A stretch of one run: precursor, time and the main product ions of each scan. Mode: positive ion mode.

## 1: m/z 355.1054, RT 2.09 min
{"peak_list": [[117.033, 0.035], [135.044, 0.114], [145.026, 0.125], [163.039, 1.000], [164.042, 0.098]]}

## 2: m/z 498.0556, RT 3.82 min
{"peak_list": [[289.052, 0.087], [303.050, 1.000], [304.053, 0.189], [305.055, 0.036], [307.119, 0.034], [325.030, 0.135], [359.009, 0.077], [377.019, 0.338], [378.027, 0.047], [395.028, 0.409], [396.032, 0.084], [411.202, 0.100], [427.162, 0.041], [435.200, 0.044], [445.176, 0.034], [453.211, 0.255], [454.215, 0.062], [495.277, 0.065]]}

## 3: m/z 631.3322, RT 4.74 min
{"peak_list": [[301.109, 0.042], [383.284, 0.077], [384.277, 0.046], [543.291, 0.047], [545.336, 0.107], [585.307, 0.048], [586.326, 0.041], [587.343, 0.511], [588.351, 0.193], [629.309, 0.134], [631.331, 1.000]]}

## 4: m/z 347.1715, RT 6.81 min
{"peak_list": [[127.038, 0.076], [131.002, 0.246], [147.031, 0.114], [149.012, 0.284], [156.036, 1.000], [158.999, 0.110], [167.022, 0.163], [177.007, 0.132], [189.007, 0.134], [191.021, 0.073], [203.021, 0.106], [228.058, 0.164], [266.144, 0.080], [293.053, 0.159], [311.062, 0.207], [313.198, 0.075], [331.214, 0.110], [347.172, 0.194]]}

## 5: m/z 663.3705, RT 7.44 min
{"peak_list": [[413.175, 0.109], [491.263, 0.164], [492.263, 0.040], [622.029, 0.151], [663.372, 1.000]]}

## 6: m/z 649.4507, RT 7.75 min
{"peak_list": [[337.105, 0.539], [338.110, 0.128], [649.453, 1.000]]}

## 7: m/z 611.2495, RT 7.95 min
{"peak_list": [[531.247, 0.049], [549.251, 0.136], [591.266, 0.046], [593.232, 0.031], [609.271, 1.000], [609.338, 0.351], [611.255, 0.111]]}

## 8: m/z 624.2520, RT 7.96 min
{"peak_list": [[475.993, 0.022], [477.989, 0.040], [540.005, 0.104], [558.017, 0.036], [605.241, 0.022], [622.029, 1.000]]}

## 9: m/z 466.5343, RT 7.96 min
{"peak_list": [[339.292, 0.108], [466.535, 1.000]]}

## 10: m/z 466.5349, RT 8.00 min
{"peak_list": [[127.014, 0.051], [339.292, 0.198], [340.290, 0.042], [466.535, 1.000]]}

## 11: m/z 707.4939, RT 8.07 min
{"peak_list": [[335.260, 0.033], [578.529, 0.026], [707.492, 1.000]]}

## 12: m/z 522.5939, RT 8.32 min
{"peak_list": [[85.102, 0.019], [522.598, 1.000]]}

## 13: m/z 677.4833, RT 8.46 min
{"peak_list": [[184.075, 0.050], [337.105, 0.038], [365.140, 0.077], [576.510, 0.065], [677.480, 1.000]]}

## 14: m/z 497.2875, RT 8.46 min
{"peak_list": [[494.567, 1.000], [495.566, 0.362], [497.288, 0.176]]}

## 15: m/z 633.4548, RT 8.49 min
{"peak_list": [[577.275, 0.036], [581.216, 0.030], [631.256, 0.027], [633.455, 1.000]]}

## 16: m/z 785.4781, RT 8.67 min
{"peak_list": [[184.073, 1.000], [185.074, 0.057], [186.077, 0.022], [491.260, 0.037], [664.620, 0.026], [785.479, 0.231]]}

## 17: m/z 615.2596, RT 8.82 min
{"peak_list": [[109.101, 0.023], [491.371, 0.161], [492.381, 0.022], [510.200, 0.033], [539.242, 1.000], [540.243, 0.481], [541.243, 0.067], [612.411, 0.023], [615.256, 0.036]]}

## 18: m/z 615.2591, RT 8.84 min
{"peak_list": [[109.101, 0.146], [155.108, 0.060], [183.042, 0.082], [337.277, 0.050], [491.376, 0.323], [492.377, 0.119], [539.243, 1.000], [540.248, 0.455], [541.246, 0.094], [612.414, 0.181], [612.918, 0.073], [613.419, 0.066]]}

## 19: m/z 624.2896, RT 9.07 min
{"peak_list": [[477.989, 0.034], [540.006, 0.094], [558.016, 0.031], [563.265, 0.176], [564.269, 0.058], [595.287, 0.022], [622.029, 1.000], [624.290, 0.216]]}

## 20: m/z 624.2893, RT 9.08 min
{"peak_list": [[477.990, 0.041], [540.006, 0.099], [558.016, 0.033], [563.266, 0.163], [564.269, 0.059], [622.029, 1.000], [624.289, 0.176]]}

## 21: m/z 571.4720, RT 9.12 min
{"peak_list": [[81.071, 0.132], [83.087, 0.128], [93.071, 0.131], [95.088, 0.054], [97.102, 0.148], [107.085, 0.089], [109.102, 0.056], [121.100, 0.168], [123.118, 0.067], [133.099, 0.153], [135.115, 0.110], [149.136, 0.167], [159.118, 0.063], [161.130, 0.085], [163.148, 0.054], [175.152, 0.054], [261.222, 0.122], [571.471, 1.000]]}

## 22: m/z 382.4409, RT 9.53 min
{"peak_list": [[382.329, 0.026], [382.439, 1.000]]}

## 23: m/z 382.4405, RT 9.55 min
{"peak_list": [[382.440, 1.000]]}

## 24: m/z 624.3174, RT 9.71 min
{"peak_list": [[461.233, 0.023], [561.287, 0.267], [562.290, 0.117], [563.293, 0.024], [593.278, 0.043], [621.308, 1.000], [622.027, 0.044], [622.311, 0.583]]}

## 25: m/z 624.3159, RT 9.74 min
{"peak_list": [[461.231, 0.021], [540.006, 0.022], [561.286, 0.233], [562.290, 0.099], [593.278, 0.035], [621.308, 1.000], [622.029, 0.217], [622.311, 0.483]]}

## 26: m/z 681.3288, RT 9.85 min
{"peak_list": [[365.133, 0.125], [493.261, 0.130], [520.134, 0.319], [521.137, 0.110], [521.300, 0.091], [522.131, 0.176], [565.282, 0.110], [576.268, 0.096], [593.312, 0.174], [594.319, 1.000], [595.325, 0.500], [596.330, 0.125], [621.301, 0.114], [622.201, 0.350], [623.198, 0.115], [624.197, 0.192], [635.285, 0.186], [681.327, 0.614]]}

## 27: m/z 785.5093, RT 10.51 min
{"peak_list": [[95.086, 0.063], [137.134, 0.055], [183.042, 0.076], [184.073, 1.000], [185.075, 0.059], [261.218, 0.065], [263.235, 0.054], [575.506, 0.167], [597.490, 0.305], [598.494, 0.179], [599.501, 0.087], [601.519, 0.385], [602.521, 0.147], [603.534, 0.196], [657.580, 0.336], [658.584, 0.161], [664.622, 0.055], [785.514, 0.964]]}

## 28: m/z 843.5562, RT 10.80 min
{"peak_list": [[87.045, 0.026], [117.090, 0.018], [200.120, 0.016], [258.163, 0.018], [417.246, 0.039], [475.287, 0.016], [533.331, 0.043], [575.499, 0.021], [591.378, 0.022], [649.421, 0.024], [650.417, 0.019], [657.584, 0.022], [707.445, 0.025], [765.503, 0.020], [820.549, 0.020], [821.561, 0.016], [841.078, 0.019], [843.554, 1.000]]}

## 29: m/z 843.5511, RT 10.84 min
{"peak_list": [[87.045, 0.021], [417.244, 0.059], [475.288, 0.067], [533.322, 0.025], [534.339, 0.020], [591.372, 0.050], [597.481, 0.023], [617.510, 0.040], [649.409, 0.023], [657.582, 0.039], [658.593, 0.020], [707.458, 0.024], [708.448, 0.025], [765.496, 0.042], [775.541, 0.026], [776.521, 0.021], [843.554, 1.000]]}

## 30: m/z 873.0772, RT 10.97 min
{"peak_list": [[87.043, 0.020], [157.119, 0.025], [417.241, 0.024], [475.288, 0.039], [533.327, 0.045], [591.372, 0.041], [592.264, 0.023], [593.274, 0.083], [594.282, 0.031], [765.508, 0.022], [766.502, 0.022], [824.548, 0.021], [869.558, 0.046], [870.103, 0.026], [870.558, 0.039], [871.105, 0.025], [871.576, 0.054], [873.079, 1.000]]}

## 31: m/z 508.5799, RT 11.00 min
{"peak_list": [[254.250, 0.028], [506.533, 0.156], [508.582, 1.000]]}

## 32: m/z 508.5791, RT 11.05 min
{"peak_list": [[506.529, 0.200], [508.579, 1.000]]}

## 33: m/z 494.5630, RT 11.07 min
{"peak_list": [[102.094, 0.005], [242.248, 0.028], [242.289, 0.010], [243.248, 0.008], [256.259, 0.017], [270.279, 0.026], [270.313, 0.012], [284.291, 0.008], [327.347, 0.006], [336.797, 0.007], [381.801, 0.008], [426.796, 0.005], [491.284, 0.005], [492.551, 0.006], [494.563, 1.000]]}

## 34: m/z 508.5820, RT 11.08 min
{"peak_list": [[506.477, 0.030], [506.530, 0.185], [508.582, 1.000]]}

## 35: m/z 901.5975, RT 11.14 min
{"peak_list": [[87.043, 0.027], [99.083, 0.018], [157.122, 0.018], [177.118, 0.019], [200.125, 0.023], [417.244, 0.028], [475.286, 0.019], [533.327, 0.041], [591.376, 0.026], [592.379, 0.018], [649.413, 0.042], [707.460, 0.031], [765.497, 0.026], [823.540, 0.023], [899.124, 0.027], [899.583, 0.026], [899.626, 0.022], [901.598, 1.000]]}

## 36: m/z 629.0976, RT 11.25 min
{"peak_list": [[360.323, 0.064], [629.092, 1.000]]}

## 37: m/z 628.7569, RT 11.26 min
{"peak_list": [[625.302, 0.065], [625.386, 0.059], [628.758, 1.000]]}

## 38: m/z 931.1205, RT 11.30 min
{"peak_list": [[87.045, 0.028], [417.247, 0.033], [475.276, 0.027], [533.322, 0.052], [591.369, 0.041], [593.273, 0.025], [649.416, 0.029], [650.372, 0.024], [653.298, 0.053], [707.454, 0.050], [765.506, 0.029], [885.553, 0.034], [928.147, 0.032], [928.647, 0.075], [931.119, 1.000]]}

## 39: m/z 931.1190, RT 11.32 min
{"peak_list": [[87.043, 0.037], [115.075, 0.026], [117.090, 0.019], [157.124, 0.032], [200.120, 0.035], [475.288, 0.034], [533.323, 0.027], [591.375, 0.044], [649.413, 0.020], [653.293, 0.051], [707.460, 0.040], [765.498, 0.037], [824.534, 0.020], [907.619, 0.021], [928.132, 0.033], [928.645, 0.031], [929.136, 0.022], [931.118, 1.000]]}

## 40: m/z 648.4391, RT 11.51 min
{"peak_list": [[117.092, 0.029], [337.105, 0.274], [438.288, 0.035], [447.298, 0.031], [475.290, 0.031], [568.371, 0.027], [632.100, 0.033], [632.415, 0.043], [632.751, 0.026], [648.439, 1.000]]}

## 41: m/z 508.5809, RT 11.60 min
{"peak_list": [[492.552, 0.026], [508.582, 1.000]]}

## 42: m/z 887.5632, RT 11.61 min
{"peak_list": [[531.241, 0.078], [532.249, 0.036], [549.249, 0.060], [550.258, 0.025], [559.236, 0.066], [560.237, 0.031], [591.259, 1.000], [592.264, 0.362], [593.267, 0.086], [608.262, 0.154], [609.270, 0.602], [610.270, 0.185], [611.270, 0.051], [723.493, 0.040], [869.561, 0.161], [870.566, 0.115], [871.565, 0.038], [887.567, 0.323]]}

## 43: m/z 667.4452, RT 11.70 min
{"peak_list": [[380.248, 0.034], [438.290, 0.038], [651.430, 0.042], [651.767, 0.059], [667.446, 1.000]]}

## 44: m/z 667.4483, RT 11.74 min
{"peak_list": [[311.295, 0.026], [423.260, 0.026], [452.281, 0.035], [467.312, 0.039], [476.293, 0.023], [481.305, 0.025], [563.383, 0.033], [591.371, 0.035], [649.416, 0.032], [651.430, 0.064], [651.764, 0.041], [667.448, 1.000]]}

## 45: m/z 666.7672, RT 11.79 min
{"peak_list": [[495.261, 0.063], [551.327, 0.079], [666.767, 1.000]]}

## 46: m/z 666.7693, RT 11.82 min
{"peak_list": [[380.249, 0.041], [383.145, 0.134], [439.204, 0.334], [440.209, 0.101], [467.807, 0.040], [495.266, 1.000], [496.269, 0.466], [497.273, 0.100], [551.329, 0.502], [552.330, 0.418], [553.341, 0.117], [607.396, 0.355], [608.400, 0.158], [609.394, 0.111], [651.779, 0.043], [663.458, 0.156], [664.452, 0.179], [666.769, 0.528]]}

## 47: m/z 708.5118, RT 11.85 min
{"peak_list": [[439.202, 0.108], [495.267, 0.498], [496.271, 0.172], [551.329, 0.847], [552.333, 0.376], [553.334, 0.049], [579.527, 0.039], [607.390, 1.000], [608.395, 0.393], [609.393, 0.062], [663.452, 0.874], [664.457, 0.423], [665.458, 0.069], [687.470, 0.039], [706.473, 0.050], [708.512, 0.042]]}

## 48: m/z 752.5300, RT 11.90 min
{"peak_list": [[148.997, 1.000], [167.008, 0.084], [467.255, 0.068], [469.266, 0.083], [470.267, 0.044], [601.521, 0.127], [603.535, 0.228], [604.535, 0.055], [605.552, 0.044], [623.498, 0.270], [624.500, 0.105], [625.516, 0.469], [626.518, 0.160], [627.526, 0.105], [628.534, 0.056], [749.506, 0.342], [750.515, 0.197], [752.526, 0.288]]}

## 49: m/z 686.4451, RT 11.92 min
{"peak_list": [[475.288, 0.047], [671.446, 0.044], [683.431, 0.081], [686.446, 1.000]]}

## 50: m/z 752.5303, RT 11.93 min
{"peak_list": [[148.998, 1.000], [167.008, 0.092], [467.256, 0.056], [469.265, 0.054], [601.514, 0.124], [602.519, 0.042], [603.534, 0.230], [604.539, 0.065], [605.551, 0.062], [623.495, 0.258], [624.504, 0.105], [625.517, 0.489], [626.519, 0.156], [627.526, 0.103], [628.526, 0.046], [749.509, 0.365], [750.513, 0.156], [752.530, 0.237]]}

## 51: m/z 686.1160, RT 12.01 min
{"peak_list": [[87.046, 0.039], [417.240, 0.041], [452.279, 0.043], [670.781, 0.047], [671.126, 0.043], [686.117, 1.000]]}

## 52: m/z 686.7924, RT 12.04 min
{"peak_list": [[394.243, 0.035], [671.126, 0.033], [686.801, 1.000]]}

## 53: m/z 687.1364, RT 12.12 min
{"peak_list": [[409.270, 0.042], [685.421, 0.042], [687.131, 1.000]]}

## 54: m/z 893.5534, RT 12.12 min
{"peak_list": [[539.241, 1.000], [540.245, 0.397], [541.250, 0.092], [583.226, 0.023], [614.254, 0.027], [615.256, 0.321], [616.260, 0.136], [893.554, 0.441]]}

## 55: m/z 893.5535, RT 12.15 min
{"peak_list": [[539.242, 1.000], [540.244, 0.307], [541.244, 0.065], [583.237, 0.032], [614.242, 0.034], [615.257, 0.264], [616.258, 0.122], [893.552, 0.425]]}

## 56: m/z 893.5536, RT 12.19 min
{"peak_list": [[538.234, 0.029], [539.242, 1.000], [540.245, 0.391], [541.249, 0.062], [583.232, 0.029], [614.253, 0.031], [615.259, 0.289], [616.258, 0.105], [893.557, 0.354]]}

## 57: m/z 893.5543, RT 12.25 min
{"peak_list": [[538.231, 0.023], [539.242, 1.000], [540.244, 0.331], [541.246, 0.068], [583.232, 0.037], [614.247, 0.034], [615.257, 0.245], [616.259, 0.097], [893.554, 0.350]]}

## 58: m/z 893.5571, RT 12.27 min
{"peak_list": [[539.242, 1.000], [540.246, 0.344], [541.249, 0.064], [583.225, 0.036], [614.251, 0.043], [615.257, 0.263], [616.262, 0.114], [893.556, 0.347]]}

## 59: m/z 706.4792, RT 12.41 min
{"peak_list": [[577.520, 0.150], [578.521, 0.102], [706.482, 1.000]]}

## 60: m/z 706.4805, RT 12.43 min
{"peak_list": [[577.515, 0.167], [578.524, 0.058], [622.423, 0.048], [706.484, 1.000]]}

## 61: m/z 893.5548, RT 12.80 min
{"peak_list": [[539.240, 1.000], [540.246, 0.379], [541.244, 0.097], [542.228, 0.047], [555.238, 0.049], [583.227, 0.086], [615.259, 0.519], [616.264, 0.196], [889.589, 0.048], [893.552, 0.716]]}

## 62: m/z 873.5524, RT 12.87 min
{"peak_list": [[533.256, 0.146], [534.258, 0.038], [535.232, 0.334], [536.235, 0.141], [537.248, 0.021], [592.268, 0.344], [593.198, 0.049], [593.276, 1.000], [594.277, 0.440], [595.256, 0.807], [596.257, 0.294], [597.258, 0.088], [871.571, 0.650], [873.554, 0.785]]}

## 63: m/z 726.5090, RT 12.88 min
{"peak_list": [[148.997, 1.000], [167.007, 0.103], [443.249, 0.051], [467.258, 0.037], [469.270, 0.054], [575.501, 0.177], [576.502, 0.085], [577.516, 0.186], [578.520, 0.052], [597.481, 0.305], [598.487, 0.174], [599.503, 0.334], [600.507, 0.075], [601.510, 0.041], [603.531, 0.059], [723.492, 0.479], [724.497, 0.234], [726.507, 0.161]]}

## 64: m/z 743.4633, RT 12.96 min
{"peak_list": [[148.997, 0.666], [170.980, 0.092], [195.005, 0.162], [301.209, 0.183], [323.198, 0.064], [443.256, 0.064], [465.238, 0.149], [467.256, 0.107], [487.218, 0.127], [599.503, 0.358], [600.508, 0.114], [601.511, 0.091], [603.544, 0.114], [617.457, 0.084], [621.483, 0.357], [622.490, 0.102], [639.505, 0.052], [743.460, 1.000]]}

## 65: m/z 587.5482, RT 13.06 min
{"peak_list": [[587.339, 0.006], [587.407, 0.010], [587.549, 1.000]]}

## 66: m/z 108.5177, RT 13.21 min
{"peak_list": [[57.938, 0.702], [72.939, 0.267], [87.001, 0.215], [90.948, 0.416], [96.010, 0.249], [97.010, 0.977], [99.947, 1.000], [101.948, 0.377], [102.955, 0.223], [106.015, 0.879]]}

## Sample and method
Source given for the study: food metagenome
Mass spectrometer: maXis
Preparation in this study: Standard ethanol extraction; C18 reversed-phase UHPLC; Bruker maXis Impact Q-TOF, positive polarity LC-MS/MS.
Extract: ethanol
Material: green fennel
Method: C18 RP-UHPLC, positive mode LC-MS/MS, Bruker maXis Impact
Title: GFOP - Food - Plate2 fruit vegetable
Keywords: Global FoodOmics, GFOP, Food, fruit, vegetable, microbiome
